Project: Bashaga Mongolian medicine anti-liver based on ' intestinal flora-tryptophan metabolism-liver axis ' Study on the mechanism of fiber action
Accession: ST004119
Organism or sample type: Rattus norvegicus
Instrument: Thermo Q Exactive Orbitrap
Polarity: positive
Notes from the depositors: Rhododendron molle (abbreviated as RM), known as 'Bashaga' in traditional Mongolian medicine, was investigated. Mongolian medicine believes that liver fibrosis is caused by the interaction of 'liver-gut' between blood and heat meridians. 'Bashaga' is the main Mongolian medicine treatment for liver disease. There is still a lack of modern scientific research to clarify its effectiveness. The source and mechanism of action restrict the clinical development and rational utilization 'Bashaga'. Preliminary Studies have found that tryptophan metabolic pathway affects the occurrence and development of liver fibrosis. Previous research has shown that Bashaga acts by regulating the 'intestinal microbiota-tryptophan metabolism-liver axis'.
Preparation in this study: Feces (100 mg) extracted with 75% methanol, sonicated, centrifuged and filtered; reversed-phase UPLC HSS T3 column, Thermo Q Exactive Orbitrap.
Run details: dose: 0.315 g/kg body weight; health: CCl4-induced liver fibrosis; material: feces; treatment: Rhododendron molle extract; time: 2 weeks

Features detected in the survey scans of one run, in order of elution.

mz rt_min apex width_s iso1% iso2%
337.237 7.03 1.4e6 9 - -
455.315 7.03 1.4e6 13 31 -
429.261 7.03 7.9e5 9 - -
309.206 7.03 6.5e5 17 - -
573.341 7.03 6.1e5 9 - -
427.208 7.03 5.7e5 11 - -
263.237 7.03 4.7e5 11 - -
407.279 7.03 3.8e5 19 - -
319.226 7.03 3.5e5 11 - -
381.348 7.03 2.9e5 9 - -
317.211 7.03 2.3e5 9 - -
333.242 7.03 2.3e5 11 - -
141.983 7.07 2.5e6 80 - -
156.991 7.07 1.3e6 89 - -
131.534 7.07 1.1e6 54 - -
184.986 7.07 6.4e5 54 - -
466.352 7.07 3.9e5 11 - -
427.284 7.07 3.8e5 9 - -
118.123 7.07 2.9e5 72 - -
431.315 7.10 1.8e6 15 - -
298.310 7.10 1.7e6 9 - -
411.359 7.10 1.4e6 9 30 -
393.261 7.10 7.0e5 21 - -
128.050 7.10 5.1e5 12 - -
421.346 7.10 4.9e5 9 - -
183.010 7.10 4.7e5 69 - -
311.221 7.10 4.3e5 11 - -
153.011 7.10 3.8e5 82 - -
220.154 7.10 2.9e5 69 - -
244.227 7.10 2.6e5 72 - -
666.462 7.14 1.0e6 12 - -
514.318 7.14 1.0e6 15 - -
517.350 7.14 9.7e5 12 - -
170.096 7.14 9.5e5 25 - -
502.293 7.14 8.2e5 15 - -
426.357 7.14 8.0e5 12 - -
663.444 7.14 7.7e5 19 - -
447.346 7.14 7.3e5 19 - -
233.153 7.14 7.1e5 12 - -
515.335 7.14 6.2e5 17 - -
527.335 7.14 2.1e5 36 - -
398.305 7.17 2.5e6 8 - -
473.323 7.17 2.5e6 12 40 -
357.242 7.17 2.5e6 8 - -
620.298 7.17 2.3e6 10 37 -
167.107 7.17 2.2e6 10 - -
105.070 7.17 2.2e6 12 - -
410.326 7.17 2.2e6 8 - -
468.368 7.17 2.1e6 12 - -
456.307 7.17 2.1e6 8 - -
211.148 7.17 2.0e6 10 - -
177.127 7.17 1.9e6 10 - -
193.122 7.17 1.9e6 10 - -
109.101 7.17 1.6e6 8 - -
223.169 7.17 1.6e6 10 - -
237.185 7.17 1.5e6 10 - -
412.775 7.17 1.5e6 8 - -
241.195 7.17 1.5e6 12 - -
358.331 7.17 1.4e6 8 - -
289.216 7.17 1.2e6 10 - -
132.081 7.17 1.1e6 6 - -
174.055 7.17 1.1e6 12 - -
185.132 7.17 9.9e5 10 - -
175.112 7.17 9.1e5 12 - -
123.117 7.17 9.0e5 10 - -
143.086 7.17 5.1e5 10 - -
199.148 7.17 4.9e5 14 - -
171.117 7.17 4.4e5 15 - -
161.096 7.17 4.3e5 10 - -
137.096 7.17 3.1e5 19 - -
647.450 7.17 3.1e5 12 - -
217.159 7.17 2.5e5 58 - -
219.174 7.21 2.5e6 8 - -
163.148 7.21 2.4e6 12 - -
297.257 7.21 2.4e6 8 - -
564.331 7.21 2.3e6 10 39 -
107.086 7.21 2.2e6 8 - -
393.299 7.21 2.2e6 8 - -
173.132 7.21 2.1e6 10 - -
287.200 7.21 2.1e6 10 - -
599.369 7.21 2.1e6 8 - -
217.195 7.21 2.1e6 8 - -
829.554 7.21 2.0e6 10 - -
243.174 7.21 2.0e6 8 - -
838.503 7.21 2.0e6 10 - -
131.086 7.21 2.0e6 10 - -
177.164 7.21 1.8e6 15 - -
257.226 7.21 1.7e6 10 - -
749.571 7.21 1.6e6 8 - -
225.163 7.21 1.5e6 8 - -
229.159 7.21 1.5e6 8 - -
163.112 7.21 1.4e6 12 - -
843.508 7.21 1.4e6 8 - -
315.232 7.21 1.3e6 8 - -
834.508 7.21 1.3e6 10 38 -
529.272 7.21 1.3e6 12 - -
189.127 7.21 1.2e6 12 - -
311.273 7.21 1.1e6 8 - -
546.322 7.21 1.1e6 10 - -
889.487 7.21 1.1e6 8 - -
470.235 7.21 1.0e6 12 - -
273.185 7.21 1.0e6 10 - -
117.070 7.21 9.1e5 8 - -
469.331 7.21 8.7e5 15 - -
568.340 7.21 8.5e5 17 - -
169.122 7.21 8.4e5 10 - -
398.241 7.21 7.8e5 15 - -
257.190 7.21 4.3e5 10 - -
191.143 7.21 3.6e5 19 - -
487.287 7.21 3.6e5 19 - -
128.062 7.21 3.5e5 8 - -
477.320 7.21 3.2e5 32 - -
513.319 7.21 3.1e5 17 - -
566.321 7.24 2.2e6 10 - -
399.358 7.24 2.1e6 6 - -
665.460 7.24 1.7e6 17 - -
529.249 7.24 1.2e6 10 - -
395.331 7.24 1.0e6 17 - -
432.786 7.24 9.2e5 12 - -
487.341 7.24 8.3e5 17 - -
248.148 7.24 7.9e5 14 - -
483.308 7.24 7.4e5 12 - -
481.329 7.24 7.4e5 12 - -
213.164 7.24 7.3e5 8 - -
203.143 7.24 7.0e5 12 - -
497.324 7.24 6.5e5 17 - -
805.558 7.28 1.9e6 8 - -
443.315 7.28 1.5e6 15 - -
865.531 7.28 1.5e6 12 - -
281.247 7.28 1.1e6 15 - -
257.153 7.28 1.1e6 17 - -
513.355 7.28 8.8e5 39 - -
516.233 7.28 5.7e5 8 - -
670.363 7.28 5.7e5 15 - -
449.288 7.28 4.0e5 13 - -
601.362 7.28 3.9e5 12 - -
153.091 7.28 3.2e5 23 - -
892.550 7.31 2.4e6 17 53 -
409.346 7.31 2.1e6 9 40 -
299.258 7.31 1.2e6 15 - -
503.370 7.31 1.1e6 30 38 -
485.324 7.31 7.0e5 17 41 -
445.331 7.31 7.0e5 13 - -
499.341 7.31 5.7e5 23 - -
245.153 7.31 5.3e5 9 - -
239.143 7.31 5.2e5 17 - -
529.350 7.31 4.4e5 34 - -
395.294 7.31 2.4e5 37 - -
293.211 7.35 2.2e6 15 21 -
445.368 7.35 9.1e5 11 - -
605.357 7.35 7.7e5 9 - -
428.325 7.35 5.6e5 9 - -
386.350 7.35 2.2e5 11 - -
447.309 7.35 2.0e5 9 - -
394.277 7.38 2.2e6 9 29 -
441.372 7.38 2.0e6 11 29 -
359.185 7.38 1.3e6 11 - -
423.362 7.38 1.1e6 13 26 -
459.383 7.38 7.5e5 9 - -
425.305 7.38 6.1e5 19 - -
498.327 7.38 4.8e5 11 - -
273.258 7.38 3.5e5 9 - -
489.357 7.38 2.9e5 68 - -
123.041 7.38 2.5e5 76 - -
417.296 7.42 1.8e6 9 - -
358.368 7.42 1.1e6 9 - -
528.366 7.42 8.1e5 7 - -
391.245 7.42 7.9e5 17 - -
313.273 7.42 6.7e5 15 - -
470.364 7.42 6.4e5 17 35 -
311.221 7.42 5.1e5 13 - -
413.342 7.42 4.6e5 19 - -
399.287 7.42 3.8e5 9 - -
330.337 7.42 3.2e5 15 - -
314.305 7.42 2.9e5 9 - -
689.400 7.42 2.3e5 22 - -
363.305 7.42 2.2e5 9 - -
377.263 7.42 2.2e5 42 - -
431.352 7.42 2.2e5 11 - -
455.315 7.46 1.9e6 11 27 -
488.373 7.46 1.6e6 9 31 -
381.315 7.46 1.6e6 9 - -
411.326 7.46 1.2e6 15 28 -
421.309 7.46 6.6e5 9 - -
393.315 7.46 6.2e5 9 - -
139.018 7.46 3.5e5 59 - -
209.096 7.46 3.1e5 9 - -
401.342 7.49 1.6e6 11 39 -
326.378 7.49 1.2e6 9 - -
419.352 7.49 5.5e5 9 - -
167.013 7.49 4.7e5 52 - -
196.017 7.49 4.3e5 20 - -
110.522 7.49 4.2e5 57 - -
152.995 7.49 3.8e5 17 - -
508.363 7.49 3.7e5 9 - -
128.951 7.49 2.9e5 42 - -
195.081 7.49 2.7e5 24 - -
171.993 7.49 2.5e5 50 - -
449.326 7.49 2.4e5 19 - -
153.011 7.49 2.2e5 50 - -
